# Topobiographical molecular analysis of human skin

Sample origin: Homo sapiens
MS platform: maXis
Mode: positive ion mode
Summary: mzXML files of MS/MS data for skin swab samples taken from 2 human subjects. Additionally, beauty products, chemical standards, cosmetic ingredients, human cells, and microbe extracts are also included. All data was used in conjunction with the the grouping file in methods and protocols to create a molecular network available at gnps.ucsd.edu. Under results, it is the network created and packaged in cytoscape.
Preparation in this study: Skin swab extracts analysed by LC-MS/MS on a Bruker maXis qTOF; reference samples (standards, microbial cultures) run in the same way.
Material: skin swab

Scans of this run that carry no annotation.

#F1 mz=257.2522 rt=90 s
95.0867 38%, 103.0735 100%, 117.0900 60%, 135.1151 59%, 139.1099 35%
153.1261 41%, 187.1661 46%, 201.1851 49%, 215.2007 34%, 219.2098 38%

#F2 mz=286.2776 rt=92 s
103.0742 14%, 125.0956 9%, 145.1216 16%, 164.1392 7%, 191.1758 9%
195.1687 9%, 215.1995 9%, 237.9781 7%, 268.2638 8%, 286.2807 100%

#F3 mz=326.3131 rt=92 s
97.0990 6%, 101.0593 9%, 109.1011 6%, 247.2388 6%, 267.2668 23%
285.2781 100%, 286.2817 27%, 287.2864 7%, 303.2926 26%, 304.2917 7%

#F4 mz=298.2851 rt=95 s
103.0737 16%, 123.1158 7%, 137.1326 9%, 149.1280 7%, 239.2352 22%
240.2417 6%, 257.2472 100%, 258.2490 18%, 275.2571 46%, 279.2328 9%

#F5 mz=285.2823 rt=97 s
101.0592 41%, 103.0747 100%, 111.0796 50%, 117.0920 45%, 125.0946 37%
153.1254 35%, 167.1431 52%, 187.1698 50%, 201.1841 37%, 243.2283 40%

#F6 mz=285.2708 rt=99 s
103.0741 66%, 115.0752 100%, 125.0972 60%, 129.0919 55%, 149.1328 86%
173.1506 65%, 201.1806 82%, 215.2036 71%, 229.2181 68%, 243.2273 80%

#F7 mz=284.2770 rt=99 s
103.0745 56%, 109.1012 62%, 111.1203 41%, 125.0935 100%, 145.1217 57%
153.1266 57%, 195.1728 50%, 215.2003 53%, 233.2105 63%, 247.2376 53%

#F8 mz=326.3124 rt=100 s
95.0861 5%, 109.1014 5%, 117.0930 5%, 121.0981 5%, 137.1323 6%
267.2661 22%, 268.2710 7%, 285.2768 100%, 286.2817 27%, 303.2864 32%

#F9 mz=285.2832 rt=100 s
103.0735 52%, 109.1000 64%, 115.0767 48%, 125.0948 93%, 139.1129 58%
153.1268 49%, 177.1601 46%, 215.1982 100%, 223.2108 49%, 247.2400 93%

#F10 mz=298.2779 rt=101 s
117.0911 5%, 167.1416 6%, 201.1804 6%, 221.2269 6%, 239.2371 18%
257.2464 100%, 258.2486 20%, 259.2588 6%, 275.2544 32%, 276.2571 11%

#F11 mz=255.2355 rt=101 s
95.0841 89%, 103.0759 65%, 109.0990 71%, 111.0812 100%, 117.0922 69%
139.1131 96%, 149.1310 80%, 167.1416 64%, 187.1653 73%, 237.2139 71%

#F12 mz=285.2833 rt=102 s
103.0733 100%, 107.0877 46%, 109.1020 48%, 111.1167 40%, 117.0906 59%
187.1699 48%, 201.1837 68%, 215.1982 43%, 243.2281 65%, 265.2528 56%

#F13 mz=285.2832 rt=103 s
103.0763 72%, 117.0916 79%, 139.1102 97%, 145.1233 53%, 149.1321 100%
167.1414 66%, 187.1680 93%, 201.1861 50%, 215.2021 50%, 247.2408 56%

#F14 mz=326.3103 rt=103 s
95.0846 6%, 107.0867 7%, 137.1300 5%, 181.1616 5%, 187.1709 6%
267.2653 10%, 268.2684 6%, 285.2774 100%, 286.2819 23%, 303.2876 24%

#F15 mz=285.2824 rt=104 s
101.0594 43%, 103.0756 100%, 117.0909 74%, 149.1308 50%, 159.1365 80%
167.1423 49%, 173.1532 83%, 181.1620 47%, 201.1794 64%, 215.1984 70%

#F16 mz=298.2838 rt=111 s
151.1474 7%, 173.1572 5%, 177.1606 9%, 187.1645 9%, 221.2294 6%
237.1038 6%, 239.2355 14%, 257.2461 100%, 258.2489 24%, 275.2570 27%

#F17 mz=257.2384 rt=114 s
103.0753 60%, 117.0893 100%, 125.0936 52%, 131.1075 79%, 135.1170 56%
145.1237 85%, 149.1313 45%, 159.1389 43%, 173.1546 36%, 205.1842 57%

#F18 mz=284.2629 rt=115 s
103.0754 48%, 109.1000 50%, 123.1171 57%, 131.1053 100%, 135.1163 59%
149.1308 57%, 191.1816 54%, 201.1846 66%, 215.1969 70%, 247.2372 88%

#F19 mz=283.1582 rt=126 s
103.0741 72%, 111.0811 78%, 115.0760 76%, 117.0910 69%, 125.0985 90%
135.1175 79%, 149.1314 64%, 187.1687 98%, 243.2339 83%, 265.2508 100%

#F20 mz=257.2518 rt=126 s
117.0911 64%, 135.1128 50%, 139.1124 67%, 149.1313 51%, 153.1269 63%
159.1366 60%, 173.1541 100%, 201.1842 54%, 219.2075 50%, 237.2220 59%

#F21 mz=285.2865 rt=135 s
101.0585 38%, 103.0777 42%, 117.0912 100%, 121.1007 36%, 129.0925 36%
143.1026 31%, 149.1300 35%, 173.1509 30%, 265.2468 32%, 283.1485 76%

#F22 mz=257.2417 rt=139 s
95.0865 14%, 103.0750 14%, 109.1002 16%, 117.0906 36%, 125.0942 14%
139.1140 15%, 145.1193 14%, 153.1257 13%, 157.1222 13%, 257.2449 100%

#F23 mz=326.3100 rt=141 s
97.1016 10%, 103.0750 10%, 131.1049 7%, 161.0238 7%, 267.2668 21%
268.2664 9%, 285.2783 100%, 286.2784 9%, 303.2895 22%, 304.2905 9%

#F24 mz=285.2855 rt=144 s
103.0764 56%, 109.1008 42%, 117.0905 63%, 121.0995 38%, 135.1193 41%
153.1251 58%, 163.1474 38%, 187.1674 40%, 283.1112 53%, 283.1508 100%

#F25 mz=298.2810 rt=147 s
135.1190 9%, 139.1109 7%, 145.1233 12%, 151.1492 7%, 239.2337 42%
240.2386 8%, 257.2468 100%, 258.2508 26%, 275.2582 33%, 276.2587 10%

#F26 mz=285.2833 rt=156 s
95.0862 45%, 103.0752 66%, 135.1167 61%, 149.1312 67%, 159.1388 65%
181.1579 74%, 187.1677 56%, 191.1833 50%, 247.2411 52%, 283.1534 100%

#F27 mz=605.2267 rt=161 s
222.1180 9%, 249.1099 17%, 265.1428 11%, 267.1635 14%, 279.1398 8%
337.1017 10%, 365.1392 8%, 602.7349 8%, 603.2075 13%, 605.2190 100%

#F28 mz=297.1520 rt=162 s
135.1166 12%, 187.1673 9%, 207.1804 11%, 211.0747 10%, 239.2362 19%
257.2450 100%, 258.2491 45%, 275.2552 26%, 276.2558 10%, 279.1333 10%

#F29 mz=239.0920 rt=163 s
95.0851 16%, 109.0989 9%, 123.1174 9%, 161.0970 9%, 189.0925 7%
201.0932 10%, 219.1013 11%, 220.2110 6%, 237.1089 7%, 239.0898 100%

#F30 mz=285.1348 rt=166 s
91.0569 33%, 103.0737 100%, 139.1088 78%, 177.1608 42%, 191.1766 42%
201.1805 59%, 213.9308 37%, 215.1996 63%, 229.2115 62%, 265.1440 43%

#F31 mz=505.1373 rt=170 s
133.1020 8%, 135.1156 8%, 136.1238 8%, 149.0932 8%, 209.1496 15%
223.0820 8%, 236.8743 8%, 341.1841 11%, 503.1639 8%, 505.1309 100%

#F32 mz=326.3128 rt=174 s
97.1031 8%, 107.0505 10%, 111.1152 8%, 127.1424 8%, 187.1837 9%
268.2699 9%, 275.0856 10%, 285.2770 100%, 286.2799 14%, 303.2899 15%

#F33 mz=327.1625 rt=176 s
137.0581 19%, 138.0629 14%, 163.0752 28%, 249.2564 11%, 267.2666 10%
285.2764 100%, 286.2820 20%, 295.1334 11%, 303.2841 11%, 325.1964 28%

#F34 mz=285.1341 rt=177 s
95.0832 56%, 103.0745 100%, 117.0925 53%, 121.0982 81%, 125.0957 44%
149.1292 81%, 191.1761 39%, 247.2454 53%, 269.1528 72%, 283.1510 49%

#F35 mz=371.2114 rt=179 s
122.0736 20%, 133.1006 100%, 137.0970 66%, 149.1320 25%, 151.1139 12%
191.1412 63%, 209.1531 50%, 211.1676 24%, 260.0556 14%, 315.0699 13%

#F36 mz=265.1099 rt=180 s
111.1173 85%, 145.0650 55%, 147.0393 66%, 160.0716 51%, 173.0626 100%
209.1210 79%, 217.0862 72%, 231.1321 59%, 238.2195 51%, 249.1452 68%

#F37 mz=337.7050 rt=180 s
121.0653 63%, 144.0770 63%, 250.0826 74%, 267.1602 69%, 301.1656 100%
310.0875 60%, 311.1668 77%, 320.0959 63%, 329.6767 69%, 330.1981 71%

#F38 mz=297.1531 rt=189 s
139.1536 9%, 199.0768 9%, 223.0750 11%, 237.0937 11%, 239.2372 16%
257.2469 100%, 258.2489 17%, 275.2559 37%, 279.1335 11%, 280.1428 10%

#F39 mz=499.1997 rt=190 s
95.0864 8%, 111.0502 9%, 111.1173 9%, 137.1300 11%, 151.0380 25%
229.0755 9%, 380.2243 9%, 431.2225 9%, 497.2306 11%, 499.1943 100%

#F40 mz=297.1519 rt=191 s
95.0848 15%, 107.0496 18%, 133.0655 42%, 237.0934 16%, 239.2390 15%
257.2467 100%, 258.2516 18%, 275.2565 34%, 279.1346 20%, 297.1507 17%

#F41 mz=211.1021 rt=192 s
105.0343 36%, 106.0388 6%, 108.0641 6%, 123.0818 5%, 125.0682 6%
149.0596 100%, 150.0645 15%, 151.0734 6%, 167.1073 6%, 186.0862 6%

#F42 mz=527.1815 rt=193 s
138.0320 10%, 140.0488 11%, 153.0559 19%, 181.0488 100%, 182.0509 24%
185.0823 10%, 199.0588 16%, 325.0913 14%, 343.1017 25%, 344.1044 7%

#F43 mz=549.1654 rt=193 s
151.0978 20%, 193.0499 16%, 227.9306 17%, 254.9701 18%, 320.9181 18%
337.1038 100%, 338.1069 24%, 339.1147 19%, 509.9908 16%, 519.5130 24%

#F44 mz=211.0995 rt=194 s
105.0331 40%, 105.0656 5%, 109.0646 3%, 149.0586 100%, 150.0623 16%
169.0663 3%, 172.9714 3%, 183.0638 3%, 191.0660 3%

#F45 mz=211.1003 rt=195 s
105.0322 18%, 105.0737 6%, 106.0366 11%, 107.0845 5%, 135.0815 8%
147.1200 5%, 149.0584 100%, 150.0625 13%, 185.9885 6%, 191.1374 5%

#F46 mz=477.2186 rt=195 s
219.0779 21%, 220.0862 24%, 223.0765 16%, 237.0886 21%, 251.1029 17%
267.1567 15%, 279.1365 73%, 280.1388 29%, 297.1493 100%, 298.1522 24%

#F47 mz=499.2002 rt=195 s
146.0723 44%, 151.0388 100%, 161.0919 36%, 279.1163 36%, 309.2827 36%
311.2903 76%, 312.2969 39%, 496.2245 42%, 497.1949 53%, 497.2658 44%

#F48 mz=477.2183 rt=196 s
177.1089 13%, 195.0772 15%, 197.0592 14%, 202.0754 15%, 223.0731 19%
251.1047 23%, 279.1365 83%, 280.1425 24%, 297.1471 100%, 298.1495 44%

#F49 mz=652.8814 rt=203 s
305.1499 12%, 337.1010 18%, 338.1055 15%, 641.8885 12%, 642.3807 15%
644.3604 26%, 644.8543 18%, 650.3912 27%, 650.8965 21%, 652.8740 100%

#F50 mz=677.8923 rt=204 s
137.0625 26%, 313.0953 26%, 337.1030 48%, 497.2735 19%, 580.3377 25%
666.3777 22%, 667.8780 24%, 674.8832 100%, 675.3898 81%, 675.8907 36%

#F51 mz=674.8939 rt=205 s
313.0902 10%, 343.1028 11%, 655.8827 8%, 663.9012 22%, 664.3909 14%
666.3743 8%, 666.8762 18%, 672.4095 53%, 672.9139 36%, 674.8862 100%

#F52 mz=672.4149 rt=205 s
151.0416 28%, 181.0499 55%, 305.1519 29%, 313.0909 34%, 343.0990 27%
393.2116 41%, 663.9014 38%, 664.3889 25%, 666.3691 36%, 672.4078 100%

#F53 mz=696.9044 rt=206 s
133.0853 17%, 349.1866 14%, 393.2175 13%, 685.9185 23%, 686.4103 18%
688.3873 26%, 688.8959 14%, 694.4184 77%, 694.9275 27%, 696.9011 100%

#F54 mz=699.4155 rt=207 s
177.1126 12%, 327.1427 14%, 481.2646 14%, 525.2475 11%, 688.8843 14%
696.3681 15%, 696.8968 100%, 697.2361 34%, 697.4042 95%, 697.9022 27%

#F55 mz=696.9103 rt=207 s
133.0849 17%, 349.1778 27%, 375.1975 15%, 393.2062 14%, 481.2585 16%
677.8896 15%, 685.9114 24%, 688.3842 22%, 694.4189 100%, 694.9233 53%

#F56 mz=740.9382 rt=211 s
133.0858 27%, 177.1169 11%, 381.9049 11%, 393.2150 18%, 532.7284 11%
698.8585 12%, 732.4031 18%, 732.9301 13%, 738.4513 100%, 738.9438 46%

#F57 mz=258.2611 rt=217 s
113.0580 81%, 125.0927 92%, 155.1100 73%, 162.0573 73%, 173.1541 92%
191.1787 81%, 207.1117 92%, 215.2043 100%, 221.1176 77%, 240.1474 77%

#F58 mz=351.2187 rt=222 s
128.0024 42%, 173.0578 38%, 191.1430 38%, 210.8422 42%, 221.1561 54%
275.2043 40%, 308.0778 48%, 331.1698 38%, 349.1620 63%, 349.1977 100%

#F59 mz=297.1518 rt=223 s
95.0834 13%, 209.1166 13%, 237.0910 13%, 239.2343 23%, 257.2459 100%
258.2486 18%, 275.2567 22%, 276.2611 12%, 279.1383 24%, 297.1484 28%

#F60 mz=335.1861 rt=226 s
113.0940 8%, 149.0558 15%, 150.0599 7%, 151.0636 7%, 163.0231 8%
167.0703 7%, 221.0763 8%, 250.9448 8%, 311.1213 8%, 335.1821 100%

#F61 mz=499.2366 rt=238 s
121.0608 5%, 129.0911 6%, 207.0944 5%, 219.0793 5%, 261.1086 100%
262.1128 13%, 292.1663 5%, 311.2910 10%, 409.0633 5%, 484.2905 5%

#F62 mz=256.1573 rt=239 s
91.0530 12%, 103.0742 17%, 105.0340 35%, 106.0338 13%, 109.1020 8%
123.1170 16%, 135.1165 13%, 145.1202 13%, 163.0753 100%, 166.1295 9%

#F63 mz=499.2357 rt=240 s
227.1656 7%, 233.1254 7%, 257.2512 7%, 261.1088 100%, 262.1107 32%
311.2947 8%, 335.1477 7%, 381.2289 7%, 423.4055 12%, 450.1065 8%

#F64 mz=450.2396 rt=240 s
101.0593 9%, 111.0435 11%, 129.0572 10%, 155.0716 21%, 217.1033 12%
227.1297 13%, 243.1162 9%, 433.2051 100%, 434.2057 27%, 435.2175 10%

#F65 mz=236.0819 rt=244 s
105.0338 32%, 117.0908 21%, 123.0448 7%, 137.0555 5%, 150.0925 5%
157.0673 5%, 163.0746 100%, 212.9606 5%, 214.0878 6%, 226.1031 5%

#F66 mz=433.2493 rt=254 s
99.0428 10%, 124.0563 12%, 227.1283 60%, 245.1378 100%, 246.1406 32%
309.8423 10%, 397.2188 15%, 398.2239 14%, 415.2318 29%, 431.1912 11%

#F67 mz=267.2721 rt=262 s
95.0853 100%, 109.0994 80%, 121.1024 40%, 123.1157 29%, 201.0814 35%
219.0882 32%, 229.2138 58%, 237.0997 35%, 265.0983 35%, 265.1426 59%

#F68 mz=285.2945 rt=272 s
97.0663 8%, 106.0849 9%, 117.0900 13%, 121.0652 9%, 135.1188 13%
211.0557 8%, 233.2073 9%, 240.1367 8%, 240.2317 100%, 241.2364 20%

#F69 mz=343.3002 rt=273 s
105.0300 6%, 132.9415 4%, 157.0922 4%, 163.0748 24%, 173.0970 3%
233.0891 4%, 240.2314 100%, 241.2343 26%, 306.1787 4%, 343.2954 7%

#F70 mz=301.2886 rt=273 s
96.0992 7%, 195.1771 6%, 228.0476 6%, 240.2320 100%, 241.2339 21%
242.2408 11%, 258.2568 6%, 259.2559 9%, 278.1407 6%, 283.2661 6%

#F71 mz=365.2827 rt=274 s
126.0518 24%, 240.2346 16%, 241.2392 20%, 260.1004 11%, 262.2130 100%
262.9039 11%, 298.2227 13%, 307.2724 70%, 308.2661 18%, 363.2134 11%

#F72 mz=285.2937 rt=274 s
101.0554 12%, 106.0845 12%, 131.1048 11%, 135.1258 13%, 153.1254 13%
167.0456 15%, 209.1912 13%, 215.2010 12%, 240.2304 100%, 241.2334 29%

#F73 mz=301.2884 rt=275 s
109.1031 4%, 177.0904 5%, 240.2307 100%, 241.2370 36%, 243.0912 4%
258.2502 6%, 259.2533 4%, 284.1846 4%, 285.2762 5%, 301.2845 31%

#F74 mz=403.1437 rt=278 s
169.0120 44%, 183.0266 50%, 186.0618 59%, 211.0230 59%, 259.0588 73%
301.0695 59%, 330.0660 44%, 357.0607 47%, 373.0891 100%, 389.1069 55%

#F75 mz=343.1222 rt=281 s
105.0345 30%, 153.0206 28%, 163.0743 100%, 239.0695 22%, 240.2305 86%
241.2327 37%, 256.0717 24%, 281.0786 22%, 284.0619 33%, 341.1913 21%

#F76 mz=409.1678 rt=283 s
131.0843 100%, 147.1163 82%, 169.1283 82%, 190.1245 93%, 264.2013 75%
267.2120 96%, 325.1451 89%, 326.0025 71%, 326.9257 93%, 355.9864 86%

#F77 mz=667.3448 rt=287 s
112.0476 17%, 155.0713 54%, 156.0710 17%, 173.0822 21%, 269.1134 20%
465.0550 17%, 605.2859 24%, 649.3069 100%, 650.3115 36%, 651.3156 21%

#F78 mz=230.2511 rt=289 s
95.0883 40%, 97.0604 40%, 145.9298 58%, 150.0876 50%, 163.0280 48%
163.9406 100%, 169.1593 52%, 212.2345 29%

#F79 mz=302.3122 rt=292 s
95.0844 100%, 123.1191 55%, 191.0466 52%, 240.2348 50%, 263.9136 50%
264.2399 48%, 268.2622 55%, 283.2333 48%, 285.2777 55%, 286.1720 57%

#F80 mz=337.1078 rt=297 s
126.0618 5%, 131.0524 5%, 137.0564 6%, 217.0447 6%, 283.2168 5%
308.1194 7%, 319.2212 5%, 335.1813 12%, 335.2202 9%, 337.1049 100%

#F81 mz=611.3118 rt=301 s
119.0849 100%, 125.0962 96%, 202.1544 96%, 211.1279 82%, 231.0687 82%
260.9699 82%, 265.1069 82%, 306.1368 89%, 313.2216 82%, 423.2867 82%

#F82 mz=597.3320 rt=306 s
163.1092 8%, 227.1266 8%, 231.0717 7%, 310.1853 7%, 311.2904 9%
395.2250 8%, 559.8780 8%, 577.3859 8%, 595.3412 25%, 597.3243 100%

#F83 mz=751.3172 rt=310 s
120.0916 8%, 128.0609 8%, 211.1223 8%, 244.1010 8%, 304.1228 8%
415.2016 9%, 437.1931 100%, 438.0533 8%, 438.1933 49%, 439.2015 16%

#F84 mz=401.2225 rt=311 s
101.0613 68%, 111.0460 43%, 125.0971 33%, 183.1018 53%, 195.1354 53%
201.1117 100%, 209.1164 43%, 251.1286 46%, 257.1174 32%, 273.1658 84%

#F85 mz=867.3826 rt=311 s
153.0911 6%, 169.0844 6%, 177.1168 7%, 367.2146 6%, 388.0839 6%
437.1934 10%, 453.1678 100%, 454.1703 27%, 455.1655 11%, 515.2167 6%

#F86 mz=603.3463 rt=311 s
227.1273 49%, 228.1297 12%, 397.2189 38%, 398.2277 12%, 415.2310 100%
416.2334 29%, 567.3118 36%, 568.3152 15%, 585.3203 32%, 586.3276 12%

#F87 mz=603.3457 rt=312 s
125.0962 15%, 153.0890 17%, 227.1281 46%, 397.2189 35%, 398.2245 18%
415.2297 100%, 416.2317 40%, 567.3130 46%, 568.3143 23%, 585.3212 46%

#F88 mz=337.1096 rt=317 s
128.1103 26%, 264.1269 26%, 275.1544 26%, 278.1306 31%, 298.0783 26%
319.2246 28%, 335.1476 32%, 335.2195 100%

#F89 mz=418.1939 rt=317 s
114.0961 33%, 125.1304 33%, 127.1445 38%, 147.0801 32%, 149.0226 40%
177.0884 23%, 297.1728 32%, 351.1860 33%, 380.2589 40%, 418.1914 100%

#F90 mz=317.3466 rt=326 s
105.0325 29%, 105.0716 10%, 106.0869 14%, 109.1036 12%, 133.1019 11%
141.0893 11%, 149.0601 100%, 150.0638 27%, 263.0810 12%, 277.1631 12%

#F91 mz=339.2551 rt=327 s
163.0685 9%, 165.1647 7%, 169.0713 8%, 177.0955 8%, 213.0852 7%
221.1794 7%, 265.1294 15%, 336.8421 7%, 337.1040 100%, 337.1596 10%

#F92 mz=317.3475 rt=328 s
98.1072 17%, 105.0345 41%, 141.1306 40%, 149.0578 100%, 179.1468 21%
195.0938 20%, 205.1990 20%, 230.8845 19%, 242.0984 21%, 292.9043 22%

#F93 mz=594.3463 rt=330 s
143.0977 10%, 177.1220 10%, 224.1372 11%, 267.1664 9%, 311.1263 100%
311.1840 14%, 312.1318 17%, 313.1171 11%, 337.1045 41%, 339.1266 12%

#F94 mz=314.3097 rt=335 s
105.0338 9%, 149.0595 34%, 150.0668 8%, 159.9684 5%, 226.2168 5%
255.2335 5%, 266.2860 7%, 279.2360 9%, 296.2939 100%, 297.2968 16%

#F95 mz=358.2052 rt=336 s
107.0497 8%, 135.0833 10%, 161.0953 13%, 163.0750 11%, 191.1055 100%
192.1079 15%, 281.1602 5%, 341.1765 5%, 341.2684 5%, 358.2006 13%

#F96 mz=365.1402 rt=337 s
363.1552 100%

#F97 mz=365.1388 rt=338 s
155.1075 7%, 193.1354 9%, 243.1066 7%, 329.2521 9%, 363.1584 39%
363.2516 8%, 365.1351 100%

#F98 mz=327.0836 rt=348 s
137.1369 9%, 150.1339 10%, 152.0608 9%, 168.0590 10%, 267.2668 18%
268.2672 14%, 285.2787 100%, 286.2830 12%, 296.0327 11%, 303.2897 11%

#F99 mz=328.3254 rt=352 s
109.1038 8%, 239.2338 8%, 267.2683 13%, 280.2961 10%, 285.2758 16%
304.2886 9%, 305.2940 7%, 310.3099 100%, 311.3124 31%, 328.3256 7%

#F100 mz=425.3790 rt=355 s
100.0585 6%, 105.0330 5%, 157.0598 5%, 226.2586 6%, 257.2427 7%
265.2477 6%, 322.3092 100%, 323.3142 31%, 365.1347 8%, 425.3734 8%
